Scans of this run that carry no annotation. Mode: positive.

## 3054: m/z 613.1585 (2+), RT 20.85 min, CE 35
| m/z | rel. int. |
|---|---|
| 355.2062 | 75 |
| 409.2226 | 5 |
| 466.2867 | 5 |
| 484.2211 | 100 |
| 538.2874 | 3 |
| 595.2532 | 22 |

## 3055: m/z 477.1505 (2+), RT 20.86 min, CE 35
| m/z | rel. int. |
|---|---|
| 307.1014 | 100 |
| 355.1649 | 2 |
| 459.2919 | 2 |
| 613.2170 | 7 |

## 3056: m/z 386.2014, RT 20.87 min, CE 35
| m/z | rel. int. |
|---|---|
| 132.1489 | 12 |
| 224.1486 | 10 |
| 241.2305 | 8 |
| 258.8053 | 21 |
| 270.2730 | 15 |
| 272.0926 | 17 |
| 280.8654 | 16 |
| 282.1833 | 27 |
| 296.2733 | 27 |
| 310.1168 | 11 |
| 319.1268 | 39 |
| 341.2535 | 14 |
| 342.0922 | 8 |
| 363.0133 | 14 |
| 366.1243 | 30 |
| 368.1133 | 100 |
| 368.9282 | 60 |
| 377.3065 | 10 |

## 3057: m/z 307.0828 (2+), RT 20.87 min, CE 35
| m/z | rel. int. |
|---|---|
| 129.9531 | 98 |
| 131.0289 | 11 |
| 162.0308 | 27 |
| 179.0564 | 100 |
| 233.1744 | 16 |
| 242.7597 | 30 |
| 269.8140 | 31 |
| 270.6291 | 10 |
| 275.8289 | 46 |
| 276.6571 | 11 |
| 298.8486 | 82 |
| 299.6323 | 18 |
| 355.1435 | 75 |
| 356.1971 | 29 |
| 357.1712 | 21 |
| 484.1743 | 43 |
| 485.1526 | 20 |
| 486.2503 | 16 |

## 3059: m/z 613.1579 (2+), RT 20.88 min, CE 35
| m/z | rel. int. |
|---|---|
| 355.1122 | 93 |
| 409.2108 | 5 |
| 466.2361 | 8 |
| 484.2132 | 100 |
| 538.2828 | 4 |
| 595.2590 | 24 |

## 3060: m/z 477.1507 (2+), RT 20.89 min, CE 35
| m/z | rel. int. |
|---|---|
| 307.1474 | 100 |
| 613.2217 | 8 |

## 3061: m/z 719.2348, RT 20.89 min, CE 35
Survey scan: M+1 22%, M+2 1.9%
| m/z | rel. int. |
|---|---|
| 308.2461 | 50 |
| 504.5490 | 81 |
| 540.1649 | 40 |
| 542.0190 | 15 |
| 585.8988 | 12 |
| 588.1297 | 38 |
| 615.5793 | 37 |
| 622.3083 | 43 |
| 629.5784 | 49 |
| 644.1021 | 75 |
| 665.7122 | 100 |
| 701.9420 | 74 |
| 702.9677 | 59 |

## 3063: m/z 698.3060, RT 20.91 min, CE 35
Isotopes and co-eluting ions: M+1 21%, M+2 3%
| m/z | rel. int. |
|---|---|
| 356.2615 | 42 |
| 383.1307 | 96 |
| 490.9700 | 100 |
| 493.0380 | 46 |
| 517.1536 | 42 |
| 526.1834 | 58 |
| 529.0893 | 63 |
| 569.2686 | 78 |
| 593.2155 | 97 |
| 654.7758 | 62 |
| 680.6429 | 23 |

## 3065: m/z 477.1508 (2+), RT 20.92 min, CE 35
| m/z | rel. int. |
|---|---|
| 307.1153 | 100 |
| 613.2957 | 9 |

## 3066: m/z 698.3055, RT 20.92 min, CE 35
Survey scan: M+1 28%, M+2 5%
| m/z | rel. int. |
|---|---|
| 393.3201 | 14 |
| 460.6693 | 20 |
| 490.7852 | 26 |
| 525.6251 | 23 |
| 528.6419 | 58 |
| 606.1329 | 17 |
| 632.5714 | 100 |

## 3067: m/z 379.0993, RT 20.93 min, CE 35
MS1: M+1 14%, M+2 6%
| m/z | rel. int. |
|---|---|
| 143.9438 | 3 |
| 166.0450 | 3 |
| 179.1923 | 4 |
| 233.0274 | 4 |
| 242.9145 | 4 |
| 247.1169 | 13 |
| 250.0030 | 4 |
| 259.2752 | 6 |
| 276.1375 | 5 |
| 276.9266 | 2 |
| 284.2832 | 4 |
| 285.7964 | 3 |
| 320.2695 | 4 |
| 321.2958 | 7 |
| 323.6755 | 8 |
| 333.8455 | 14 |
| 335.9677 | 100 |
| 361.4182 | 5 |

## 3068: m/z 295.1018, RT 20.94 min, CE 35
| m/z | rel. int. |
|---|---|
| 97.1015 | 22 |
| 114.8606 | 30 |
| 132.9276 | 22 |
| 144.9163 | 33 |
| 169.0749 | 10 |
| 190.2278 | 14 |
| 191.1278 | 6 |
| 205.1570 | 51 |
| 214.0752 | 41 |
| 228.0912 | 100 |
| 240.9579 | 22 |
| 249.1014 | 25 |
| 249.9978 | 21 |
| 250.7577 | 10 |
| 258.9589 | 52 |
| 271.2337 | 39 |
| 277.1679 | 48 |
| 286.2472 | 5 |

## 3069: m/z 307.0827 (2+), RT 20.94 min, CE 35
| m/z | rel. int. |
|---|---|
| 130.0527 | 83 |
| 131.0949 | 5 |
| 161.9847 | 6 |
| 178.9820 | 18 |
| 242.6985 | 31 |
| 269.7265 | 37 |
| 275.6736 | 53 |
| 298.6585 | 100 |
| 299.7624 | 4 |
| 355.1294 | 88 |
| 356.2039 | 11 |
| 357.1735 | 3 |
| 381.1675 | 6 |
| 409.1489 | 11 |
| 484.1323 | 56 |
| 485.2872 | 16 |
| 538.2352 | 15 |
| 539.2862 | 4 |

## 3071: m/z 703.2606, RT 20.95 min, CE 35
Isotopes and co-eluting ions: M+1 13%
| m/z | rel. int. |
|---|---|
| 284.0959 | 38 |
| 363.2463 | 64 |
| 393.9968 | 24 |
| 500.1881 | 47 |
| 532.8164 | 32 |
| 537.2784 | 42 |
| 551.3771 | 25 |
| 570.1349 | 54 |
| 574.4314 | 14 |
| 613.1596 | 15 |
| 658.6777 | 50 |
| 667.4969 | 21 |
| 696.7359 | 100 |

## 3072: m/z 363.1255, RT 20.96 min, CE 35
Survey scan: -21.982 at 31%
| m/z | rel. int. |
|---|---|
| 197.1679 | 17 |
| 209.0634 | 13 |
| 229.1338 | 29 |
| 231.1104 | 100 |
| 261.1733 | 23 |
| 273.0378 | 25 |
| 275.1171 | 68 |
| 282.6952 | 16 |
| 296.0931 | 76 |
| 299.1567 | 20 |
| 300.1097 | 12 |
| 302.2611 | 28 |
| 315.3058 | 15 |
| 317.1764 | 79 |
| 319.3210 | 24 |
| 333.1915 | 31 |
| 334.6689 | 14 |
| 345.2135 | 48 |

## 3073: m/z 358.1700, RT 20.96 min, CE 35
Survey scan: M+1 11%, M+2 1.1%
| m/z | rel. int. |
|---|---|
| 178.9861 | 12 |
| 196.1431 | 9 |
| 198.0605 | 9 |
| 258.0774 | 12 |
| 259.2053 | 13 |
| 271.0481 | 27 |
| 276.7959 | 11 |
| 288.9516 | 22 |
| 294.2665 | 65 |
| 296.0121 | 30 |
| 297.0478 | 25 |
| 306.7280 | 8 |
| 324.1509 | 25 |
| 324.9130 | 100 |
| 337.2104 | 9 |
| 341.2428 | 25 |
| 342.1197 | 53 |
| 342.8808 | 83 |

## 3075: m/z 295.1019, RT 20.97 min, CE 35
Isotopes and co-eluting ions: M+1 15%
| m/z | rel. int. |
|---|---|
| 96.9077 | 15 |
| 114.9323 | 38 |
| 133.0457 | 22 |
| 145.0269 | 26 |
| 161.0548 | 7 |
| 168.9621 | 6 |
| 174.9796 | 10 |
| 190.0354 | 25 |
| 205.1162 | 52 |
| 206.1532 | 6 |
| 214.0779 | 44 |
| 228.1851 | 100 |
| 240.9773 | 19 |
| 250.1830 | 14 |
| 259.1258 | 40 |
| 271.2855 | 41 |
| 276.9055 | 65 |
| 285.2869 | 6 |

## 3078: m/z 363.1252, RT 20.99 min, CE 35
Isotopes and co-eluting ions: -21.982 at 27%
| m/z | rel. int. |
|---|---|
| 201.1544 | 15 |
| 213.0352 | 13 |
| 215.1618 | 32 |
| 231.0909 | 100 |
| 234.9494 | 16 |
| 259.0566 | 28 |
| 273.1732 | 56 |
| 275.0394 | 73 |
| 297.8300 | 22 |
| 303.0039 | 35 |
| 315.0565 | 35 |
| 317.0769 | 94 |
| 322.1270 | 15 |
| 326.9740 | 13 |
| 333.2533 | 44 |
| 343.7050 | 39 |
| 345.1269 | 79 |
| 346.2315 | 21 |

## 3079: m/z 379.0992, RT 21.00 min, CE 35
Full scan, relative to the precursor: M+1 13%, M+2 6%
| m/z | rel. int. |
|---|---|
| 178.9314 | 8 |
| 233.1277 | 5 |
| 247.2241 | 18 |
| 250.0577 | 5 |
| 256.0693 | 5 |
| 277.1201 | 11 |
| 289.7902 | 11 |
| 291.0457 | 9 |
| 293.1976 | 6 |
| 313.0602 | 8 |
| 314.7199 | 7 |
| 332.9799 | 12 |
| 334.0963 | 8 |
| 335.8903 | 100 |
| 351.6762 | 4 |
| 361.3013 | 18 |
| 362.1269 | 8 |
| 363.3698 | 7 |

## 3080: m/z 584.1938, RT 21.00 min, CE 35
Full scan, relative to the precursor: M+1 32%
| m/z | rel. int. |
|---|---|
| 197.1859 | 18 |
| 233.1668 | 22 |
| 363.9735 | 8 |
| 376.0340 | 18 |
| 379.1187 | 54 |
| 380.0365 | 29 |
| 394.0762 | 10 |
| 395.1018 | 18 |
| 434.3496 | 18 |
| 436.9165 | 10 |
| 455.2433 | 13 |
| 485.9913 | 11 |
| 494.2632 | 10 |
| 521.1104 | 14 |
| 540.1348 | 7 |
| 542.8340 | 7 |
| 566.1623 | 100 |
| 567.1790 | 6 |

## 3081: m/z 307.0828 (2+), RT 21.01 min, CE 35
| m/z | rel. int. |
|---|---|
| 129.9866 | 100 |
| 161.9662 | 20 |
| 179.0020 | 73 |
| 233.0426 | 12 |
| 242.7847 | 33 |
| 269.7274 | 34 |
| 275.7460 | 44 |
| 289.9723 | 9 |
| 298.6959 | 87 |
| 299.6880 | 10 |
| 355.1408 | 95 |
| 356.1645 | 14 |
| 357.1024 | 9 |
| 409.1357 | 10 |
| 484.1487 | 57 |
| 485.1819 | 14 |
| 486.2904 | 6 |
| 538.2054 | 12 |

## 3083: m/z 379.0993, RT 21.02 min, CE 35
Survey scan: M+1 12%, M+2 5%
| m/z | rel. int. |
|---|---|
| 181.0909 | 30 |
| 217.2050 | 21 |
| 244.8468 | 17 |
| 247.1011 | 75 |
| 264.9276 | 40 |
| 272.2015 | 14 |
| 277.1630 | 26 |
| 285.1314 | 18 |
| 289.2361 | 56 |
| 305.0581 | 21 |
| 317.1856 | 15 |
| 323.0490 | 17 |
| 331.1639 | 21 |
| 333.0403 | 48 |
| 334.3669 | 16 |
| 355.4304 | 38 |
| 360.4469 | 72 |
| 361.0645 | 100 |

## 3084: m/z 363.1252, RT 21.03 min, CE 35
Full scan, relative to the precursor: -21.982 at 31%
| m/z | rel. int. |
|---|---|
| 200.7912 | 22 |
| 211.1149 | 18 |
| 231.1414 | 100 |
| 235.2905 | 19 |
| 258.9170 | 65 |
| 272.1342 | 21 |
| 273.1906 | 69 |
| 273.9565 | 26 |
| 275.1392 | 47 |
| 296.3567 | 19 |
| 299.2032 | 20 |
| 315.1980 | 32 |
| 317.0749 | 70 |
| 327.0372 | 24 |
| 328.1415 | 21 |
| 330.9751 | 30 |
| 333.3240 | 38 |
| 345.2671 | 45 |

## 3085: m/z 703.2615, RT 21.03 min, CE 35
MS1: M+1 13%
| m/z | rel. int. |
|---|---|
| 260.1911 | 14 |
| 343.2306 | 16 |
| 361.9460 | 14 |
| 363.2566 | 21 |
| 396.0294 | 7 |
| 511.0507 | 31 |
| 532.9041 | 47 |
| 537.2553 | 100 |
| 545.6016 | 21 |
| 548.8405 | 25 |
| 569.0520 | 40 |
| 591.9412 | 15 |
| 614.9100 | 7 |
| 654.9139 | 18 |
| 668.1791 | 7 |
| 685.1430 | 14 |

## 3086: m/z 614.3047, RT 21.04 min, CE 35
| m/z | rel. int. |
|---|---|
| 355.1059 | 42 |
| 356.2212 | 68 |
| 409.7428 | 3 |
| 410.4306 | 2 |
| 466.2375 | 4 |
| 484.2028 | 30 |
| 485.2629 | 100 |
| 539.3809 | 3 |
| 549.7129 | 4 |
| 596.1461 | 23 |

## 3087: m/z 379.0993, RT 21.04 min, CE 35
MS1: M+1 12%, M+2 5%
| m/z | rel. int. |
|---|---|
| 216.0914 | 7 |
| 233.0100 | 4 |
| 247.1940 | 9 |
| 250.9225 | 11 |
| 259.1261 | 32 |
| 262.8632 | 8 |
| 277.0693 | 5 |
| 290.9709 | 13 |
| 321.3130 | 5 |
| 325.0994 | 5 |
| 334.1779 | 15 |
| 336.1175 | 100 |
| 343.2838 | 10 |
| 344.0325 | 5 |
| 361.3817 | 5 |
| 362.1182 | 4 |
| 362.7259 | 5 |
| 365.8212 | 4 |

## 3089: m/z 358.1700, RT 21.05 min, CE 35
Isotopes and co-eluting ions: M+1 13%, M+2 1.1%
| m/z | rel. int. |
|---|---|
| 114.9832 | 6 |
| 150.1724 | 3 |
| 179.0098 | 2 |
| 196.1873 | 3 |
| 209.0178 | 12 |
| 226.0840 | 2 |
| 241.0237 | 2 |
| 257.9414 | 3 |
| 258.7135 | 27 |
| 294.8433 | 100 |
| 340.1537 | 5 |
| 340.8258 | 44 |

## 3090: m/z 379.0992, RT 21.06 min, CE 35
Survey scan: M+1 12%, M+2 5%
| m/z | rel. int. |
|---|---|
| 181.1085 | 43 |
| 230.9639 | 22 |
| 242.9764 | 26 |
| 247.1186 | 100 |
| 275.3400 | 47 |
| 275.9828 | 28 |
| 290.9996 | 20 |
| 307.1538 | 26 |
| 316.3303 | 17 |
| 318.6579 | 44 |
| 333.0663 | 50 |
| 334.3276 | 54 |
| 335.3406 | 30 |
| 351.3284 | 23 |
| 360.1519 | 48 |
| 361.1608 | 98 |
| 361.9218 | 19 |
| 366.8189 | 18 |

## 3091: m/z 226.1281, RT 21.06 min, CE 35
| m/z | rel. int. |
|---|---|
| 162.8905 | 13 |
| 180.1366 | 4 |
| 208.2403 | 29 |
| 208.9488 | 100 |

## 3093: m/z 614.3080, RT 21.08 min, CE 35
| m/z | rel. int. |
|---|---|
| 339.0084 | 3 |
| 355.1264 | 59 |
| 356.1793 | 55 |
| 409.1860 | 4 |
| 410.0842 | 2 |
| 434.1165 | 2 |
| 438.1513 | 3 |
| 452.1971 | 5 |
| 467.2921 | 7 |
| 484.2581 | 27 |
| 485.2513 | 100 |
| 517.2485 | 2 |
| 539.3791 | 4 |
| 552.2968 | 3 |
| 568.0475 | 2 |
| 577.6191 | 3 |
| 596.3461 | 31 |

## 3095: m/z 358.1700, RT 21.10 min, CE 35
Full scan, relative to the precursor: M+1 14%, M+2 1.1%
| m/z | rel. int. |
|---|---|
| 114.8930 | 6 |
| 150.1378 | 3 |
| 162.9289 | 3 |
| 196.0811 | 2 |
| 208.7935 | 10 |
| 226.1087 | 2 |
| 257.9062 | 4 |
| 258.7458 | 26 |
| 293.3460 | 2 |
| 294.9118 | 100 |
| 339.7708 | 6 |
| 340.6873 | 41 |

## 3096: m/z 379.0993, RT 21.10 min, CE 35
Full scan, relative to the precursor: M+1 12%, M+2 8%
| m/z | rel. int. |
|---|---|
| 151.1074 | 19 |
| 205.1953 | 18 |
| 231.0249 | 28 |
| 247.0037 | 33 |
| 250.0778 | 26 |
| 263.1924 | 14 |
| 271.9668 | 34 |
| 277.1001 | 71 |
| 289.0896 | 100 |
| 301.0504 | 22 |
| 301.9420 | 30 |
| 312.9743 | 21 |
| 315.2090 | 19 |
| 321.7640 | 25 |
| 333.1556 | 55 |
| 360.2363 | 15 |
| 361.0285 | 91 |
| 362.0130 | 27 |

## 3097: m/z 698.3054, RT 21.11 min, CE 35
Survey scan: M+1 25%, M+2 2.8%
| m/z | rel. int. |
|---|---|
| 295.1310 | 61 |
| 488.9749 | 62 |
| 497.7233 | 51 |
| 517.8025 | 59 |
| 652.1701 | 100 |
| 661.7690 | 51 |

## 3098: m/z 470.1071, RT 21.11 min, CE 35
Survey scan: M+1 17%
| m/z | rel. int. |
|---|---|
| 275.9891 | 9 |
| 322.1059 | 3 |
| 335.8880 | 5 |
| 360.1318 | 5 |
| 378.0850 | 16 |
| 424.0224 | 100 |

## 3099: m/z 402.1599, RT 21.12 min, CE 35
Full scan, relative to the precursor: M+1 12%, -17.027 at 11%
| m/z | rel. int. |
|---|---|
| 162.9810 | 4 |
| 208.8670 | 3 |
| 302.8049 | 3 |
| 320.2120 | 11 |
| 321.0076 | 44 |
| 338.8651 | 100 |
| 356.2041 | 2 |

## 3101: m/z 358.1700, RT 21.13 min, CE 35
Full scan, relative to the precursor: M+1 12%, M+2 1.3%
| m/z | rel. int. |
|---|---|
| 114.9690 | 6 |
| 150.0719 | 2 |
| 178.9817 | 2 |
| 196.1386 | 2 |
| 208.9464 | 12 |
| 226.0931 | 3 |
| 241.0397 | 2 |
| 258.7975 | 31 |
| 294.8860 | 100 |
| 339.1042 | 2 |
| 340.1509 | 14 |
| 340.8027 | 38 |

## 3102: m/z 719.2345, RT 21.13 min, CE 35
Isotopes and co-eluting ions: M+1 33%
| m/z | rel. int. |
|---|---|
| 352.8698 | 16 |
| 490.4573 | 46 |
| 500.7559 | 35 |
| 508.0625 | 31 |
| 526.8936 | 100 |
| 584.8965 | 14 |
| 604.8223 | 22 |
| 619.1600 | 79 |
| 627.0290 | 11 |
| 701.2991 | 74 |

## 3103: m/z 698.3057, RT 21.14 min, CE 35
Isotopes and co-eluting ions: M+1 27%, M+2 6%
| m/z | rel. int. |
|---|---|
| 313.3412 | 19 |
| 331.0852 | 18 |
| 358.2168 | 14 |
| 537.2261 | 37 |
| 563.9005 | 46 |
| 565.8210 | 19 |
| 599.4768 | 23 |
| 607.6590 | 27 |
| 680.4693 | 100 |

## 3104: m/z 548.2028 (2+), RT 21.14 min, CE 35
| m/z | rel. int. |
|---|---|
| 263.1504 | 31 |
| 267.2336 | 17 |
| 297.4088 | 19 |
| 309.6096 | 21 |
| 339.3220 | 20 |
| 340.4688 | 18 |
| 368.3366 | 13 |
| 378.1877 | 17 |
| 399.8221 | 26 |
| 412.1310 | 25 |
| 414.8625 | 26 |
| 415.9684 | 22 |
| 441.1953 | 14 |
| 443.8397 | 51 |
| 444.7177 | 19 |
| 494.3563 | 20 |
| 530.1763 | 100 |
| 539.5560 | 27 |

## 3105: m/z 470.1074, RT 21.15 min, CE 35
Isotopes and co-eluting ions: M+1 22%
| m/z | rel. int. |
|---|---|
| 276.0748 | 9 |
| 322.1589 | 3 |
| 335.8633 | 5 |
| 360.0734 | 4 |
| 378.0793 | 17 |
| 424.0602 | 100 |

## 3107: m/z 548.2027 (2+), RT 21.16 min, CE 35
| m/z | rel. int. |
|---|---|
| 329.8474 | 23 |
| 334.1240 | 47 |
| 336.7814 | 14 |
| 339.9483 | 42 |
| 366.0687 | 18 |
| 372.2183 | 28 |
| 380.8451 | 19 |
| 386.2467 | 23 |
| 400.0718 | 14 |
| 415.4724 | 31 |
| 443.8384 | 100 |
| 449.8582 | 49 |
| 477.4662 | 26 |
| 483.0473 | 60 |
| 485.5395 | 16 |
| 527.7619 | 15 |
| 530.6268 | 27 |
| 667.5131 | 31 |

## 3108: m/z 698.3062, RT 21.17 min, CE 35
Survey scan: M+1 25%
| m/z | rel. int. |
|---|---|
| 357.9133 | 100 |
| 422.4202 | 40 |
| 460.1891 | 75 |
| 490.2852 | 18 |
| 521.9841 | 28 |
| 526.6058 | 37 |
| 536.3748 | 56 |
| 545.8209 | 30 |
| 578.8362 | 59 |
| 593.6804 | 51 |
| 608.1655 | 49 |
| 626.0974 | 78 |
| 651.9742 | 30 |
| 654.1903 | 52 |
| 680.1307 | 61 |

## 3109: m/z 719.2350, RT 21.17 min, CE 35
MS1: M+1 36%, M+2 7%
| m/z | rel. int. |
|---|---|
| 274.9945 | 37 |
| 288.7380 | 48 |
| 361.0806 | 47 |
| 397.1863 | 91 |
| 422.0953 | 31 |
| 455.1734 | 36 |
| 461.1405 | 18 |
| 536.9585 | 18 |
| 569.2762 | 19 |
| 584.6650 | 21 |
| 585.3439 | 30 |
| 587.3486 | 13 |
| 599.9822 | 20 |
| 603.6473 | 38 |
| 621.2452 | 100 |
| 701.1451 | 87 |

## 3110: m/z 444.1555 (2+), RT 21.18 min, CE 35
| m/z | rel. int. |
|---|---|
| 236.0310 | 4 |
| 317.0713 | 2 |
| 339.9734 | 100 |
| 340.8981 | 3 |
| 424.9985 | 3 |
| 471.0945 | 7 |

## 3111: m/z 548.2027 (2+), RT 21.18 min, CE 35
| m/z | rel. int. |
|---|---|
| 187.0861 | 14 |
| 261.0730 | 26 |
| 334.2478 | 44 |
| 340.1896 | 18 |
| 345.2392 | 42 |
| 366.2198 | 38 |
| 368.7330 | 22 |
| 385.3860 | 30 |
| 415.0839 | 33 |
| 416.1912 | 22 |
| 424.9137 | 60 |
| 433.5165 | 52 |
| 443.9612 | 98 |
| 463.2311 | 53 |
| 471.3195 | 24 |
| 475.9193 | 24 |
| 530.5036 | 71 |
| 531.3635 | 100 |

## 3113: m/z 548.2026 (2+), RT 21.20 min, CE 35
| m/z | rel. int. |
|---|---|
| 186.8900 | 13 |
| 245.1576 | 20 |
| 298.4913 | 21 |
| 339.6542 | 100 |
| 348.2028 | 34 |
| 371.4839 | 14 |
| 374.4233 | 15 |
| 378.2666 | 44 |
| 378.9810 | 54 |
| 414.3489 | 24 |
| 415.2370 | 27 |
| 457.2994 | 20 |
| 467.1899 | 23 |
| 484.3601 | 13 |
| 487.7080 | 21 |
| 494.6756 | 39 |
| 503.1075 | 24 |
| 530.5032 | 32 |

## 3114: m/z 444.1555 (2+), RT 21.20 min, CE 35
| m/z | rel. int. |
|---|---|
| 236.0479 | 4 |
| 317.0576 | 3 |
| 339.9807 | 100 |
| 340.6789 | 2 |
| 425.0617 | 2 |
| 471.0912 | 6 |

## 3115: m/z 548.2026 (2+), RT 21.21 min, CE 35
| m/z | rel. int. |
|---|---|
| 176.8210 | 4 |
| 272.2565 | 5 |
| 296.3496 | 15 |
| 320.3020 | 12 |
| 337.1658 | 8 |
| 339.1379 | 14 |
| 340.0736 | 100 |
| 361.0115 | 5 |
| 383.3603 | 8 |
| 397.0993 | 5 |
| 433.4549 | 7 |
| 443.9010 | 91 |
| 444.7128 | 32 |
| 474.3265 | 4 |
| 478.4271 | 8 |
| 504.9145 | 4 |
| 512.5095 | 6 |
| 518.5450 | 10 |

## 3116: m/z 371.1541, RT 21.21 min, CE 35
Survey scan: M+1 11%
| m/z | rel. int. |
|---|---|
| 172.1730 | 7 |
| 209.0148 | 46 |
| 242.8609 | 25 |
| 254.9398 | 12 |
| 267.1707 | 47 |
| 269.1766 | 9 |
| 281.7993 | 10 |
| 313.7401 | 8 |
| 322.7682 | 11 |
| 324.2742 | 23 |
| 325.1426 | 100 |
| 327.1429 | 11 |
| 335.1768 | 13 |
| 349.7085 | 10 |
| 352.2883 | 8 |
| 353.2284 | 50 |
| 354.3431 | 13 |
| 355.1972 | 14 |

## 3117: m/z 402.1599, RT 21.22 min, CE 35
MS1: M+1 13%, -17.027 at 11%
| m/z | rel. int. |
|---|---|
| 163.0305 | 3 |
| 208.9049 | 2 |
| 303.0642 | 3 |
| 320.1703 | 11 |
| 321.0273 | 50 |
| 338.3079 | 18 |
| 339.0450 | 100 |
| 356.1074 | 2 |
| 384.2483 | 2 |
| 384.8864 | 3 |

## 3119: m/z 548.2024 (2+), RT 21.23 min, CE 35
| m/z | rel. int. |
|---|---|
| 261.2059 | 12 |
| 340.2395 | 92 |
| 359.0881 | 6 |
| 364.9606 | 10 |
| 372.4382 | 8 |
| 414.1664 | 11 |
| 416.3952 | 8 |
| 423.2194 | 14 |
| 425.1942 | 8 |
| 435.2723 | 16 |
| 443.9119 | 100 |
| 460.6940 | 29 |
| 471.0785 | 29 |
| 514.3810 | 9 |
| 520.1574 | 12 |
| 530.1536 | 7 |
| 531.2365 | 24 |
| 725.8727 | 13 |

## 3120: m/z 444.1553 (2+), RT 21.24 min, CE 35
| m/z | rel. int. |
|---|---|
| 236.0581 | 5 |
| 316.9041 | 2 |
| 340.0215 | 100 |
| 340.8337 | 3 |
| 425.1620 | 3 |
| 471.2861 | 5 |

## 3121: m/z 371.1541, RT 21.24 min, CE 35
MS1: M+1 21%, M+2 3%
| m/z | rel. int. |
|---|---|
| 162.8866 | 33 |
| 208.9948 | 100 |
| 235.1528 | 14 |
| 239.0640 | 15 |
| 267.2695 | 35 |
| 269.1621 | 18 |
| 288.7191 | 15 |
| 290.1173 | 18 |
| 295.2388 | 27 |
| 309.2341 | 16 |
| 325.3227 | 89 |
| 327.1261 | 17 |
| 328.2445 | 18 |
| 335.1779 | 19 |
| 352.2108 | 47 |
| 353.1511 | 60 |
| 355.0549 | 20 |
| 362.3521 | 32 |

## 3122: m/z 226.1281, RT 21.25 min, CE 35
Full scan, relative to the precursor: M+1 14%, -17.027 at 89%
| m/z | rel. int. |
|---|---|
| 162.9182 | 11 |
| 180.0223 | 2 |
| 208.2548 | 18 |
| 208.8948 | 100 |

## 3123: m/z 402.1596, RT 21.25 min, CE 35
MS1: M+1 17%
| m/z | rel. int. |
|---|---|
| 162.9572 | 6 |
| 208.9803 | 4 |
| 320.1837 | 9 |
| 320.9242 | 57 |
| 338.3389 | 15 |
| 339.0057 | 100 |
| 356.0569 | 3 |

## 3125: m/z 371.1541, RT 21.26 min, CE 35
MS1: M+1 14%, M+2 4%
| m/z | rel. int. |
|---|---|
| 162.8357 | 20 |
| 208.9506 | 26 |
| 228.2769 | 6 |
| 254.9178 | 8 |
| 267.0524 | 31 |
| 268.1301 | 8 |
| 269.0356 | 8 |
| 295.0521 | 12 |
| 305.0944 | 8 |
| 311.1113 | 6 |
| 323.0648 | 21 |
| 324.2745 | 11 |
| 325.0679 | 100 |
| 327.7120 | 16 |
| 329.2586 | 7 |
| 335.0055 | 7 |
| 352.3462 | 19 |
| 353.1627 | 58 |

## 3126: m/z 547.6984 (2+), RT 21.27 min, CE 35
| m/z | rel. int. |
|---|---|
| 189.3940 | 29 |
| 296.4581 | 60 |
| 314.0563 | 27 |
| 316.3062 | 22 |
| 339.1433 | 100 |
| 366.2873 | 25 |
| 371.2930 | 21 |
| 384.9243 | 40 |
| 386.0931 | 31 |
| 396.9480 | 45 |
| 415.2925 | 61 |
| 459.1506 | 21 |
| 485.6070 | 36 |
| 514.9846 | 27 |
| 518.1122 | 26 |
| 524.4222 | 21 |
| 526.7199 | 27 |
| 529.5193 | 79 |

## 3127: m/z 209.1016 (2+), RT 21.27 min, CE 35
| m/z | rel. int. |
|---|---|
| 109.0593 | 2 |
| 125.0232 | 12 |
| 131.1910 | 4 |
| 136.9095 | 2 |
| 144.9754 | 7 |
| 160.4123 | 3 |
| 162.8934 | 100 |
| 165.0674 | 2 |
| 166.9579 | 9 |
| 168.1416 | 2 |
| 173.4044 | 4 |
| 177.1459 | 11 |
| 181.1810 | 15 |
| 191.0961 | 22 |
| 192.0709 | 2 |
| 193.1928 | 7 |
| 200.3956 | 5 |
| 212.8380 | 2 |

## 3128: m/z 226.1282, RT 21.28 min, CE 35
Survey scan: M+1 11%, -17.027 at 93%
| m/z | rel. int. |
|---|---|
| 162.9237 | 10 |
| 208.7598 | 100 |

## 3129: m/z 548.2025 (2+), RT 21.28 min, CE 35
| m/z | rel. int. |
|---|---|
| 227.8580 | 9 |
| 260.7957 | 13 |
| 263.8978 | 11 |
| 340.4724 | 94 |
| 341.2194 | 10 |
| 386.3881 | 12 |
| 401.2402 | 24 |
| 444.3723 | 100 |
| 445.0069 | 16 |
| 458.8762 | 19 |
| 470.9915 | 21 |
| 485.0349 | 12 |
| 487.5491 | 15 |
| 489.4088 | 7 |
| 516.8736 | 31 |
| 530.3123 | 26 |
| 531.3563 | 15 |
| 532.0228 | 19 |

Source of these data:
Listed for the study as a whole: Petroselinum crispum, blank sample
Instrument: LTQ-FT (Thermo Fisher Scientific)
Sample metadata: cultivar: Paramount; tissue: shoot; treatment: cultivation shelf grown; organism: Petroselinum crispum
Project: LC-MS analysis of parsley
